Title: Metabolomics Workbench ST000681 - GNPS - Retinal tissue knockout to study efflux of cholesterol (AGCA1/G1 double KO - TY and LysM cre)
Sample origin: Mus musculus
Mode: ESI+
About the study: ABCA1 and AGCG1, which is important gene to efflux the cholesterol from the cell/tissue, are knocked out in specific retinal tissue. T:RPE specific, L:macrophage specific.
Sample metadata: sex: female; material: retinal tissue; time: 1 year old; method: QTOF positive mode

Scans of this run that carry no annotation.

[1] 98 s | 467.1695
| m/z | rel. int. |
|---|---|
| 313.2741 | 70 |
| 367.1915 | 45 |
| 373.2153 | 68 |
| 389.1897 | 32 |
| 433.1538 | 24 |
| 449.1979 | 54 |
| 454.1727 | 21 |
| 454.2980 | 100 |
| 461.1812 | 50 |
| 461.2266 | 35 |

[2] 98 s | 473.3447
| m/z | rel. int. |
|---|---|
| 59.0634 | 21 |
| 313.2752 | 7 |
| 367.1921 | 7 |
| 373.2171 | 8 |
| 433.1529 | 3 |
| 449.1983 | 7 |
| 454.2924 | 13 |
| 461.1896 | 6 |
| 467.1751 | 6 |
| 473.3448 | 100 |

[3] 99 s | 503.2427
| m/z | rel. int. |
|---|---|
| 59.0637 | 5 |
| 313.2708 | 3 |
| 373.2136 | 3 |
| 433.1553 | 2 |
| 454.2971 | 7 |
| 461.1913 | 3 |
| 467.1734 | 3 |
| 473.2646 | 31 |
| 473.3448 | 100 |
| 503.2391 | 12 |

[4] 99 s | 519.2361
| m/z | rel. int. |
|---|---|
| 59.0626 | 4 |
| 373.2168 | 4 |
| 449.2006 | 5 |
| 454.2903 | 5 |
| 459.2517 | 4 |
| 460.2527 | 17 |
| 467.1780 | 4 |
| 473.2650 | 27 |
| 473.3454 | 100 |
| 503.2432 | 14 |

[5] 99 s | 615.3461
| m/z | rel. int. |
|---|---|
| 59.0630 | 22 |
| 237.1635 | 23 |
| 460.2511 | 42 |
| 473.2650 | 29 |
| 473.3462 | 95 |
| 503.2472 | 16 |
| 519.3278 | 91 |
| 533.2889 | 77 |
| 550.3156 | 76 |
| 615.3434 | 100 |

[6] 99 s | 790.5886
| m/z | rel. int. |
|---|---|
| 133.0869 | 5 |
| 177.1109 | 4 |
| 519.3250 | 2 |
| 533.2844 | 2 |
| 547.3315 | 17 |
| 550.3080 | 2 |
| 591.3542 | 10 |
| 615.3472 | 6 |
| 746.5620 | 97 |
| 790.5875 | 100 |

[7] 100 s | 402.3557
| m/z | rel. int. |
|---|---|
| 133.0642 | 3 |
| 149.0228 | 32 |
| 167.0332 | 4 |
| 279.1618 | 4 |
| 283.2622 | 20 |
| 314.2727 | 3 |
| 314.3396 | 100 |
| 341.0974 | 3 |
| 391.2858 | 11 |
| 402.3565 | 24 |

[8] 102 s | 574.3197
| m/z | rel. int. |
|---|---|
| 119.0855 | 25 |
| 149.0224 | 11 |
| 184.0732 | 17 |
| 279.1578 | 23 |
| 485.2605 | 14 |
| 510.3547 | 26 |
| 522.3536 | 100 |
| 544.3364 | 44 |
| 557.2914 | 39 |
| 574.3121 | 16 |

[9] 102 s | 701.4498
| m/z | rel. int. |
|---|---|
| 149.0221 | 18 |
| 205.0873 | 15 |
| 279.1586 | 29 |
| 373.2084 | 16 |
| 423.2133 | 19 |
| 510.3565 | 24 |
| 522.3566 | 100 |
| 544.3350 | 48 |
| 557.2930 | 64 |
| 574.3139 | 29 |

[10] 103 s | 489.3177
| m/z | rel. int. |
|---|---|
| 165.0312 | 19 |
| 183.0415 | 30 |
| 229.0027 | 68 |
| 282.2757 | 4 |
| 379.1058 | 16 |
| 385.2930 | 51 |
| 417.1589 | 5 |
| 435.1695 | 100 |
| 477.2167 | 54 |
| 489.3181 | 94 |

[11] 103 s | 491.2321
| m/z | rel. int. |
|---|---|
| 165.0316 | 11 |
| 183.0417 | 17 |
| 229.0013 | 38 |
| 379.1035 | 7 |
| 385.2910 | 23 |
| 417.1593 | 4 |
| 435.1704 | 91 |
| 477.2126 | 26 |
| 489.3176 | 100 |
| 491.2350 | 13 |

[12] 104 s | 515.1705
| m/z | rel. int. |
|---|---|
| 184.0727 | 28 |
| 229.0023 | 11 |
| 379.1110 | 7 |
| 385.2901 | 5 |
| 435.1682 | 34 |
| 477.2163 | 11 |
| 489.3170 | 26 |
| 491.3149 | 9 |
| 496.3370 | 100 |
| 515.1733 | 32 |

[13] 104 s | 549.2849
| m/z | rel. int. |
|---|---|
| 59.0630 | 13 |
| 146.9817 | 8 |
| 327.2875 | 15 |
| 435.1744 | 7 |
| 473.2629 | 31 |
| 496.3373 | 19 |
| 515.1716 | 15 |
| 517.3719 | 25 |
| 532.3350 | 100 |
| 549.2837 | 48 |

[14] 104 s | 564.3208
| m/z | rel. int. |
|---|---|
| 88.1132 | 14 |
| 327.2864 | 12 |
| 437.1978 | 7 |
| 473.2686 | 28 |
| 496.3369 | 17 |
| 515.1824 | 11 |
| 517.3723 | 25 |
| 532.3387 | 100 |
| 549.2859 | 72 |
| 564.3196 | 20 |

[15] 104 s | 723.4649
| m/z | rel. int. |
|---|---|
| 133.0866 | 3 |
| 177.1112 | 4 |
| 459.2796 | 24 |
| 641.4913 | 2 |
| 658.5129 | 100 |
| 723.4660 | 27 |

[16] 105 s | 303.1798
| m/z | rel. int. |
|---|---|
| 59.0625 | 28 |
| 123.1130 | 28 |
| 133.0981 | 34 |
| 228.1903 | 27 |
| 228.2326 | 100 |
| 228.2464 | 19 |
| 228.2781 | 19 |
| 236.2116 | 14 |
| 271.2239 | 15 |
| 286.2493 | 16 |

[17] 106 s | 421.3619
| m/z | rel. int. |
|---|---|
| 59.0632 | 13 |
| 195.1215 | 100 |
| 283.2625 | 14 |
| 317.2016 | 7 |
| 363.3107 | 92 |
| 372.3477 | 15 |
| 380.3398 | 50 |
| 401.2662 | 59 |
| 401.3498 | 8 |
| 421.3681 | 9 |

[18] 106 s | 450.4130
| m/z | rel. int. |
|---|---|
| 88.1128 | 25 |
| 195.1227 | 59 |
| 283.2646 | 9 |
| 363.3092 | 100 |
| 372.3457 | 23 |
| 380.3336 | 45 |
| 401.2687 | 78 |
| 421.3113 | 11 |
| 421.3545 | 13 |
| 433.1560 | 7 |

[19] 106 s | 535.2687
| m/z | rel. int. |
|---|---|
| 59.0635 | 91 |
| 119.0865 | 8 |
| 195.1223 | 26 |
| 363.3120 | 45 |
| 372.3519 | 10 |
| 380.3388 | 22 |
| 401.2640 | 28 |
| 421.3297 | 8 |
| 433.1491 | 14 |
| 535.2699 | 100 |

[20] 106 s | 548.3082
| m/z | rel. int. |
|---|---|
| 184.0722 | 13 |
| 195.1243 | 11 |
| 363.3119 | 32 |
| 380.3327 | 12 |
| 401.2656 | 22 |
| 489.2365 | 16 |
| 518.2610 | 12 |
| 535.2705 | 100 |
| 535.3588 | 7 |
| 548.3110 | 78 |

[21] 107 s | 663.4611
| m/z | rel. int. |
|---|---|
| 133.0866 | 4 |
| 177.1130 | 4 |
| 415.2548 | 30 |
| 548.3116 | 2 |
| 597.4606 | 3 |
| 614.4857 | 100 |
| 663.4685 | 23 |

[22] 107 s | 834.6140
| m/z | rel. int. |
|---|---|
| 133.0860 | 3 |
| 177.1117 | 3 |
| 415.2543 | 11 |
| 614.4839 | 50 |
| 635.3835 | 10 |
| 663.4612 | 32 |
| 817.5927 | 2 |
| 834.6161 | 100 |

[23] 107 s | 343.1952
| m/z | rel. int. |
|---|---|
| 56.9664 | 2 |
| 56.9728 | 2 |
| 59.0638 | 10 |
| 119.0196 | 2 |
| 121.1044 | 2 |
| 157.0190 | 6 |
| 163.0766 | 8 |
| 302.1442 | 18 |
| 326.2921 | 11 |
| 343.1931 | 100 |

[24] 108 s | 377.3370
| m/z | rel. int. |
|---|---|
| 59.0628 | 27 |
| 175.1370 | 12 |
| 284.2680 | 9 |
| 292.9850 | 8 |
| 302.1544 | 15 |
| 337.2209 | 15 |
| 343.1958 | 100 |
| 354.2858 | 8 |
| 354.3365 | 15 |
| 377.3415 | 12 |

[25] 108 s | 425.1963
| m/z | rel. int. |
|---|---|
| 133.0862 | 45 |
| 239.1480 | 100 |
| 240.1529 | 70 |
| 337.2206 | 24 |
| 343.1968 | 98 |
| 377.2601 | 17 |
| 377.2962 | 32 |
| 377.3317 | 20 |
| 408.3405 | 78 |
| 425.1994 | 63 |

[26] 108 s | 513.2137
| m/z | rel. int. |
|---|---|
| 184.0743 | 6 |
| 235.1519 | 7 |
| 250.9847 | 4 |
| 339.2897 | 17 |
| 425.3746 | 5 |
| 445.2910 | 6 |
| 457.1521 | 100 |
| 462.2999 | 4 |
| 480.3384 | 52 |
| 513.2157 | 46 |

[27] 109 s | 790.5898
| m/z | rel. int. |
|---|---|
| 133.0862 | 5 |
| 177.1121 | 4 |
| 547.3344 | 16 |
| 591.3585 | 11 |
| 746.5628 | 100 |
| 790.5889 | 100 |

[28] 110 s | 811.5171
| m/z | rel. int. |
|---|---|
| 547.3359 | 4 |
| 591.3584 | 11 |
| 746.5640 | 33 |
| 790.5881 | 100 |
| 811.5213 | 13 |

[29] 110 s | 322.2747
| m/z | rel. int. |
|---|---|
| 179.1031 | 16 |
| 205.1006 | 17 |
| 220.1270 | 90 |
| 235.1490 | 49 |
| 235.1691 | 72 |
| 305.2525 | 29 |
| 317.1917 | 20 |
| 319.1061 | 32 |
| 319.1832 | 23 |
| 322.2704 | 100 |

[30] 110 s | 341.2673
| m/z | rel. int. |
|---|---|
| 151.0966 | 3 |
| 152.0658 | 3 |
| 179.1075 | 4 |
| 205.1029 | 7 |
| 220.1253 | 12 |
| 235.1680 | 15 |
| 299.1971 | 4 |
| 319.2170 | 3 |
| 322.2732 | 32 |
| 341.2628 | 100 |
